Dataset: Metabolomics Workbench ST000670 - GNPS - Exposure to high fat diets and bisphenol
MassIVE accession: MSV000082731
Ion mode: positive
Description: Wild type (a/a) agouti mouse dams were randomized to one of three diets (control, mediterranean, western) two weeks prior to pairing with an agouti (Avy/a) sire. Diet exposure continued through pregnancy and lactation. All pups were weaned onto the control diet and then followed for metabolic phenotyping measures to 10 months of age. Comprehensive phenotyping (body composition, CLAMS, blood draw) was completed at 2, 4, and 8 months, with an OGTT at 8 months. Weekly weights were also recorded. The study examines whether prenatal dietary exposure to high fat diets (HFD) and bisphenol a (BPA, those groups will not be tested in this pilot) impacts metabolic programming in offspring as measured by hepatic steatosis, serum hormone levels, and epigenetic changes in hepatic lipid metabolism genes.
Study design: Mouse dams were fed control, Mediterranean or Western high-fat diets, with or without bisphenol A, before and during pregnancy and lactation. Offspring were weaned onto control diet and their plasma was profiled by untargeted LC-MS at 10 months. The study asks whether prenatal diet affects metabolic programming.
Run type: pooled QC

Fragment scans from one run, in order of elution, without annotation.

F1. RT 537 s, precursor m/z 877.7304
- strong: 877.7269
- medium: 851.7078 830.6929
- weak: 851.7575 830.6130 830.5551 792.6154 770.5934 713.5651 708.6045 668.6359 601.5153 597.4831 595.4679 575.4980 539.4435 259.2035 184.0733

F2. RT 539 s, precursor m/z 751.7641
- strong: 751.7625 749.6172 632.6307 102.1283
- medium: 710.3799 650.6430 634.6404 614.6205 264.2676
- weak: 749.7457 749.5547 711.3806 709.3822 633.6372 451.3627 450.3579 369.3478 88.1131

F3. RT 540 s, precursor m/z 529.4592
- strong: 529.4630
- medium: 487.4481 235.1701 233.1931 219.1718
- weak: 473.3911 417.3362 259.1667 221.1230 217.1645 203.1414 203.1032 177.1279 167.0736 166.0946 165.0900 165.0594 57.0714

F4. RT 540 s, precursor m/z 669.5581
- strong: 669.5599 656.6497 369.3527
- medium: 634.5838 529.4619 301.2167
- weak: 656.4886 638.6479 367.3363 340.2953 259.2404 243.2100 233.2248 175.1480 161.1323 147.1161 135.1156 123.1173

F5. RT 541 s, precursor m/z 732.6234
- strong: 732.6265 669.5589 369.3517
- medium: 656.6511 634.5808 549.4854 301.2155
- weak: 714.6106 672.6330 547.3481 367.3365 339.2961 287.2702 243.2166 205.1944 184.0717 161.1339 147.1157

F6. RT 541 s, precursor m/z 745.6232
- strong: 745.6200 734.6268 517.4260
- medium: 717.5952 601.5184 573.4868 547.4695 545.4580 489.3956 463.3784 439.3777 437.3614 435.3449 59.0624
- weak: 734.5635 491.4060 369.3505 184.0716

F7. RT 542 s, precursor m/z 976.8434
- strong: 976.8411 945.7767
- weak: 959.5670 945.6580 941.7705 929.7876 929.7138 916.6321 894.7130 858.7272 88.1127

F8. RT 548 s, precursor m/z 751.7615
- strong: 751.7623 696.5900 369.3514 88.1128
- medium: 710.3762 696.6837 679.5699 678.6765 674.6442 664.6644 646.6476 581.5379 370.3576 293.2104
- weak: 711.3842 661.6004 311.2237 161.1320

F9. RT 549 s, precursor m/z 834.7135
- strong: 834.7155 817.6887 766.6687 766.6015
- medium: 765.7746 765.6013 760.6496 760.5848 589.4827 561.4503 535.4313 523.4710 184.0722
- weak: 775.5231 765.6700 651.5298 573.4894 277.2174

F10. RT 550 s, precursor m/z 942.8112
- strong: 942.8081 936.7322
- medium: 901.7269 879.7435 575.5015
- weak: 919.7363 914.7911 907.7564 645.4814 639.5010 625.5062 621.4857 617.5141 601.5148 599.5042 597.4904 309.2188 184.0728

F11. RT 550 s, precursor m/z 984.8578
- strong: 984.8432 942.8041 942.7231
- medium: 936.7360 879.7416 88.1126
- weak: 967.7321 949.7838 943.7347 936.7762 907.7585 901.7229 667.5283 603.5302 601.5191 597.4853 577.5173 575.5027

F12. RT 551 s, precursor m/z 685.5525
- strong: 496.4422 468.4113 467.4077 440.3802 439.3766 412.3486 411.3460 369.3500
- medium: 645.5572 622.6468 552.5040 524.4752 523.4713 495.4376 384.3200 317.2087
- weak: 645.6340 383.3157

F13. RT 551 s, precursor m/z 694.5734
- strong: 689.5673 579.5333
- medium: 694.5820 369.3501
- weak: 689.6663 689.6465 685.6053 685.5527 677.5027 489.3867 468.4081 467.4083 439.3726 433.3296 411.3423 407.2580 370.3560 291.1931

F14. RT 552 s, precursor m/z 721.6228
- strong: 721.6174 710.6273 521.4552 493.4223 465.3916 439.3775 411.3455
- medium: 549.4843 467.4079 437.3618 369.3486
- weak: 580.5374 495.4453 370.3510 265.2505 257.2161 183.1741 59.0627

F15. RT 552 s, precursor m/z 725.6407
- strong: 725.6388 710.6227 59.0628
- medium: 721.6102 721.4757 580.5311 549.4824 521.4535 493.4268 465.3942 439.3824 437.3658 411.3484 369.3515
- weak: 721.6732 686.6118 666.4782 542.4882

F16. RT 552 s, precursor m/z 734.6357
- strong: 734.6378 369.3503
- medium: 725.6416 716.6292 671.5767 575.5014 461.3615
- weak: 725.5543 710.6318 549.4843 521.4548 493.4262 467.4079 437.3601 435.3457 367.3374 184.0722 161.1307

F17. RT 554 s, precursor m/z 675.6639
- strong: 640.6263 360.3520
- medium: 675.6620
- weak: 658.6321

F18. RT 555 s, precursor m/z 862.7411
- strong: 862.7463 786.5987
- medium: 845.7161 827.7114 786.6596 617.5150 591.4948 589.4810 575.5035 565.4821 563.4646 549.4855 184.0735
- weak: 769.6252 599.5037 551.5026 547.4657 489.3917

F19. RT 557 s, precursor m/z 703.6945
- strong: 703.6979 687.5689
- medium: 680.6213
- weak: 701.4511 685.5563 640.6317 369.3531 319.2252 301.2138 184.0727

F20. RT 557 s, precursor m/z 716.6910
- strong: 716.6918 703.6949 703.5605 687.5695
- medium: 59.0628
- weak: 704.0770 703.5037 686.5413 685.5303 680.6172 640.6278 461.3573 370.3513 369.3531 333.2044 319.2258 184.0727

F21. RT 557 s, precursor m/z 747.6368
- strong: 747.6399 736.6453 519.4403 439.3786
- medium: 575.5020 547.4719 491.4096 465.3932 463.3789 437.3643 59.0624
- weak: 719.6190 549.4922 524.4776 521.4652 493.4247 263.2351 183.1752

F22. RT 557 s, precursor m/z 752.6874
- strong: 752.6843 747.6359 519.4371 88.1129
- medium: 736.6408 575.5083 547.4709 524.4707 523.4703 491.4097 465.3930 463.3748 439.3786
- weak: 747.5807 549.4871 501.4001 474.3578 161.1326

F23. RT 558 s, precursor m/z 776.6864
- strong: 776.6871 752.6793 88.1131
- medium: 752.5759 752.5120 747.7307 747.6383 747.6095 736.6466 640.6298 640.6083 577.5125 519.4403 439.3870
- weak: 547.4628 524.4810 503.3646 491.4032

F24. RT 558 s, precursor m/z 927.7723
- strong: 927.7670 855.7412 599.5029 577.5184 573.4879
- medium: 890.7776 837.7313 601.5181 575.5059 261.2216
- weak: 892.7513 603.5283 593.5001 525.4670 339.2889 317.2456 313.2742 243.2106

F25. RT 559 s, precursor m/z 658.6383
- strong: 640.6266
- medium: 370.3540 360.3509
- weak: 658.6440

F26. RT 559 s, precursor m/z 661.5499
- strong: 640.6265
- medium: 661.5518 643.6362 369.3507 360.3516 293.2099
- weak: 658.6598 658.6408 642.6267 370.3578 275.1989 161.1318 147.1163 135.1183

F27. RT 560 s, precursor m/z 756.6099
- strong: 756.6058 741.5983
- medium: 745.7397 745.6088 696.5834 369.3505 355.2512
- weak: 754.1686 745.7031 745.5673 741.5048 687.5715 416.3103 397.2915 373.2627 370.3493 337.2453 184.0730

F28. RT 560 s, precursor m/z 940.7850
- strong: 940.7911 905.7554 895.7339
- medium: 603.5339
- weak: 922.7822 649.5179 639.4971 625.5182 623.5024 615.4971 613.4830 601.5189 579.5227 578.5219 577.5159 575.5023 311.2374

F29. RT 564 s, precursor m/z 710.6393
- strong: 710.6385 369.3509
- medium: 551.5010 437.3615 367.3369
- weak: 708.3805 692.6852 692.6288 647.5750 493.4208 411.3481 370.3557 342.2130 341.2075 259.2391 161.1329 147.1167 135.1165

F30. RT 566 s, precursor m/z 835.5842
- strong: 803.6834 803.6161 413.2650
- medium: 818.6927 803.5360 798.6524 785.7466 776.5898 715.4606 652.5971 575.4955 184.0726
- weak: 798.6177 731.5336 578.5371 524.4703 523.4603 522.4713

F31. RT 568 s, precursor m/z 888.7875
- strong: 871.7382 615.4982 589.4827 577.5190
- medium: 601.5182 591.4975 277.2161
- weak: 853.7270 793.6304 603.5344 597.4871 575.5027 569.4548 551.5027 179.1427

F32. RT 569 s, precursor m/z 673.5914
- strong: 673.5912 369.3512
- medium: 367.3346 305.2470 161.1313 147.1175
- weak: 287.2704 259.2399 257.2231 243.2113 233.2267 215.1779 203.1790 175.1487 149.1292 135.1158 133.1029 121.0996

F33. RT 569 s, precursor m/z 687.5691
- strong: 687.5607 369.3507
- medium: 673.5901 319.2260
- weak: 367.3367 318.2111 317.2069 305.2485 301.2155 287.2723 259.2414 247.2419 243.2108 175.1467 161.1315 149.1307 147.1160 135.1163

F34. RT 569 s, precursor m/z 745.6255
- strong: 745.6215 709.6282 709.5451
- medium: 687.5592 370.3552 369.3506 341.2082 59.0629
- weak: 710.5519 707.4120 687.5896 674.5994 664.5746 296.2307 295.2269 277.2152 184.0745 161.1316

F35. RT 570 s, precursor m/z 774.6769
- strong: 774.6713 745.6187
- medium: 709.6306 709.5480 88.1128
- weak: 756.7357 756.5435 745.5353 745.5100 709.5790 687.5715 664.5650 518.4926 370.3560 369.3509 341.2057 264.2677 184.0731

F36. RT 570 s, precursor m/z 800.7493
- strong: 788.6700 782.7349
- medium: 800.7452 788.6152 771.6461 718.5981 601.5152 599.5009 573.4845 571.4641 543.4362 515.4079 502.4967 493.4205 491.4070 489.3915 264.2671 184.0727

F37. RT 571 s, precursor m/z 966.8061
- strong: 966.8027 931.7688 838.6827
- medium: 649.5153 603.5308 577.5134 565.4788 493.4243
- weak: 949.7786 838.6176 821.6661 651.5307 647.4986 629.5483 605.5383 604.5375 599.4979 551.5043

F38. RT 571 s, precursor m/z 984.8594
- strong: 984.8488
- medium: 966.8002 931.7697 88.1124
- weak: 967.7415 966.6989 949.8007 949.7493 838.6839 673.5194 651.5206 649.5147 647.4987 629.5462 605.5400 604.5316 603.5319 577.5173

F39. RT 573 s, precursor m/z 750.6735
- strong: 750.6730 743.6146
- medium: 88.1139
- weak: 748.2710 577.5185 563.4965 549.4832 543.4373 521.4548 493.4290 479.4113 477.3938 461.3613 451.3773 439.3755

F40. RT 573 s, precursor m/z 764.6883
- strong: 750.6716 575.5020 547.4698 521.4554 519.4387 493.4241 467.4086 465.3925
- medium: 747.6462 743.6161 549.4852 491.4085 102.1289
- weak: 750.5502 603.5297 579.5286

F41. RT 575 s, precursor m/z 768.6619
- strong: 760.5804
- medium: 758.5613 184.0732
- weak: 751.6416 751.6187 627.5383 579.5190 577.5099 549.4828 524.4614 522.4461 521.4510 471.4212 469.4156 468.4065 439.3767 191.1070 151.0747

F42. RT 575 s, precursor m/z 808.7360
- strong: 808.7286 776.6718
- medium: 577.5156 575.4995 549.4834 503.4041 88.1129
- weak: 791.6642 768.6743 760.5795 749.5097 553.5122 551.5057 523.4700 519.4359 481.4261 479.4073 184.0717

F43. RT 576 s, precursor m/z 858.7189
- strong: 858.7280 814.6865
- medium: 797.6622 601.5134 599.5026 597.4827 575.5027 569.4537 549.4864 547.4734 543.4419 541.4229 521.4532 519.4373 517.4229 515.4060 493.4240 184.0720

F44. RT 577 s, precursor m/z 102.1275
- strong: 102.1293 60.0469
- medium: 60.0840
- weak: 74.0984 59.9005 58.0683 53.0060

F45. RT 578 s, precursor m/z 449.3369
- strong: 449.3370 436.3381 429.3675 391.2858 149.0237 59.0630
- medium: 435.7874 286.9244 191.0704 165.0883
- weak: 429.3927 383.3251 279.1613 279.1495 223.1130 167.0355 88.1104 70.0711

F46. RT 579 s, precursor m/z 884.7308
- strong: 884.7427 802.6870
- medium: 867.7010 802.7596 786.6011 601.5187 575.5036 573.4875
- weak: 784.7531 769.6334 599.5085 579.5235 578.5215 577.5165 549.4873 505.4224 503.4057 184.0738

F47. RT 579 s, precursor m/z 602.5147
- strong: 602.5191 365.3178
- medium: 365.1300 225.1617 197.1310 157.0996 88.1123
- weak: 253.1925 239.1812 212.1187 211.1440 197.1382 183.1143 179.1776 168.1058 155.0856 142.0760 79.0579

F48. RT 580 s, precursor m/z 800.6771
- strong: 800.6736 795.6447 577.5180
- medium: 527.4075 501.3925
- weak: 793.0897 623.4951 515.4061 513.3910 493.4243 161.1325

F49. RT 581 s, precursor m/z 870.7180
- strong: 870.7283
- medium: 848.7714 848.7395 848.6737 840.7036
- weak: 848.6002 823.6811 761.5866 623.5001 599.5015 595.4780 575.4962 573.4837 543.4394 521.4552 519.4390 184.0730 88.1130

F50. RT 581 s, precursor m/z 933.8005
- strong: 918.8007 918.7434 883.7677
- medium: 916.7384 901.7722 619.5229 618.5138 617.5079 605.5439 604.5364 603.5251 601.5164 599.4955 598.4904 59.0624
- weak: 898.7447 606.5505 597.4777

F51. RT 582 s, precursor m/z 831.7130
- strong: 831.7129 828.7000
- medium: 573.4850 59.0631
- weak: 828.7719 811.6776 810.7667 790.6887 605.5406 599.5015 571.4719 547.4726 545.4641 533.4545 531.4357 517.4259 495.4377 493.4238

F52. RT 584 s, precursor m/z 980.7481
- strong: 980.7549 966.7532 963.7238
- medium: 655.4916 647.5026 621.4864 291.2315
- weak: 963.8222 949.7817 949.7253 931.7775 921.7513 898.6942 822.6639 669.4853 645.4865 605.5510 347.2585

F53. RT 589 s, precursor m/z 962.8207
- strong: 962.8295
- medium: 857.7266 651.5314 88.1133
- weak: 945.8021 945.7511 927.7410 857.8353 840.7029 772.6392 663.4899 653.5466 649.5079 625.5139 601.5192 573.4850 547.4709 545.4540

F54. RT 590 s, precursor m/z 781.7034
- strong: 781.6984 579.5315
- medium: 694.5339 59.0626
- weak: 746.6149 722.4615 694.7090 694.6070 598.4999 592.5444 580.5273 566.5058 508.4334 494.3412 493.3375 481.4135 253.2531 184.0724

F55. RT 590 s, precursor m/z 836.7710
- strong: 836.7618
- medium: 577.5164 549.4852 88.1136
- weak: 824.7622 824.6644 819.6998 810.7460 810.6611 810.5970 605.5461 575.5045 563.4653 551.5004 532.7430 523.4649 184.0739 88.0762

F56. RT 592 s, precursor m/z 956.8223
- strong: 956.8091 947.7054
- medium: 947.8390 942.7520 874.6986
- weak: 939.8278 939.7452 927.7449 925.7245 912.8138 898.6892 798.6641 623.4976 621.4874 619.5596 605.5455 597.4849 88.1130

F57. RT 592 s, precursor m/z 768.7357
- strong: 579.5231 578.5203 577.5178 551.4925 550.4901 549.4866 523.4629 522.4586 521.4557 495.4326 494.4276 493.4245 469.4147 468.4115 467.4082
- medium: 525.4769 497.4461 496.4424

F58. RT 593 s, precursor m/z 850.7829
- strong: 850.7795 830.7190
- medium: 813.6883 599.5028 585.4844 573.4872 571.4700 559.4681 547.4705 545.4510 535.4712 533.4542 531.4384 102.1285
- weak: 830.7952 807.7141 587.4989 575.5030

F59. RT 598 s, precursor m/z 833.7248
- strong: 833.7251 601.5146 521.4543 519.4393
- medium: 575.5018 573.4856 547.4689 545.4542 523.4678
- weak: 801.6881 783.6841 603.5271 577.5156 553.4791 549.4850 265.2546 263.2360 59.0628

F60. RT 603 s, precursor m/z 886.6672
- strong: 886.6760 883.7520 869.7178 59.0629
- medium: 882.9081 866.7179 624.5016 613.4813 605.5140 602.5118 599.5040 589.4979 587.4918 577.5098 575.5039 563.4891 562.4838 277.2162

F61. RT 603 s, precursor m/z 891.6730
- strong: 891.6797 886.7620 886.6694
- medium: 885.7626 885.6714 869.7181
- weak: 883.7483 874.7618 618.5181 613.4799 603.5292 589.4937 587.4802 579.5225 578.5228 577.5165 575.5008 102.1295

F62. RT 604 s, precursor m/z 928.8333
- strong: 928.8259 914.7778 603.5327
- medium: 897.7477 601.5161 102.1286
- weak: 914.7192 911.7241 615.4954 577.5202 339.2872 88.1137

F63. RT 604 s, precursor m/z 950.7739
- strong: 946.7786
- medium: 929.7550 774.6531 651.5312 649.5168 625.5233 619.5277 603.5303 599.5010 509.3802 493.3861
- weak: 915.8340 647.5021 623.4962 601.5098 597.4873 491.3735 88.1126

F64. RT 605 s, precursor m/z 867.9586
- strong: 832.7354 587.5001 573.4839 561.4859 547.4693 535.4697
- medium: 815.7137 601.5165 589.5163 575.5004 563.5001 559.4712 549.4885 537.4828 533.4568 523.4675
- weak: 550.5529 545.4547

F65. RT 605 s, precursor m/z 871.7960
- strong: 854.7255 600.5035 598.4877 597.4851 576.5026 575.4996 574.4872 573.4844
- medium: 868.9598 836.7176 602.5195 601.5171 599.5012 572.4739 571.4697 337.2733 262.2248 261.2211

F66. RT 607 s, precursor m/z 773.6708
- strong: 773.6612 551.5007 523.4697 495.4386
- medium: 768.7061 579.5344 467.4073
- weak: 517.4207 239.2376 211.2060 184.0738 183.1726

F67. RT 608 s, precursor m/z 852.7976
- strong: 852.7947 835.7430 773.6601
- medium: 835.6667 835.5946 576.4991 102.1280
- weak: 578.5059 575.4889 563.5065 562.4834 561.4718 560.4781 551.5016 539.5010 536.4637 495.4368 184.0715

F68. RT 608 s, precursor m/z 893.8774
- strong: 852.7977 852.7088 835.7439
- medium: 773.6613 606.5429 577.5146 549.4817 88.1132
- weak: 876.7292 876.6945 835.6024 605.5397 579.5223 578.5167 575.5009 551.5035 523.4698 89.1161

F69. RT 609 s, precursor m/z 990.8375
- strong: 990.8429 970.7822
- medium: 649.5161 625.5163 88.1129
- weak: 973.6788 970.9315 966.8489 953.7587 863.5512 697.5238 671.4987 651.5299 647.4923 623.4992 339.2861

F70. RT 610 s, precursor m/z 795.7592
- strong: 578.5216 577.5182 550.4902 549.4860 522.4595 521.4557 496.4438 495.4399
- medium: 606.5516 552.5059 551.5020 524.4742 523.4709 494.4267 493.4234
- weak: 793.1784 778.6975 605.5488

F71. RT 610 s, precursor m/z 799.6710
- strong: 799.6774 522.4590 496.4422
- medium: 795.7246 578.5209 577.5172 550.4882 549.4858 524.4751 523.4697 521.4549 495.4392
- weak: 606.5510 552.5079 551.5031 494.4283 493.4260 184.0730

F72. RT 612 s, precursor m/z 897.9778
- strong: 880.7452 624.5062 600.5065 576.5052 575.5023
- medium: 626.5211 623.5027 602.5215 599.5029 598.4903 597.4866 578.5208 577.5153 337.2743 313.2737 287.2374 269.2266 203.1795

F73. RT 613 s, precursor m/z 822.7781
- strong: 577.5088 576.5051 549.4788 548.4739 525.4772 524.4734 523.4652
- medium: 808.7355 605.5391 579.5234 563.5015 551.4932 550.4893 547.4703 535.4712 522.4584 521.4519 509.4553

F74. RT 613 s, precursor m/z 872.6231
- strong: 855.7349 601.5124 599.4979 575.4977 573.4821
- medium: 869.9692 837.7283 577.5118 577.2535 577.0658 576.5104 337.2725 313.2727 263.2359
- weak: 603.5298 576.8685 261.2203 245.2257
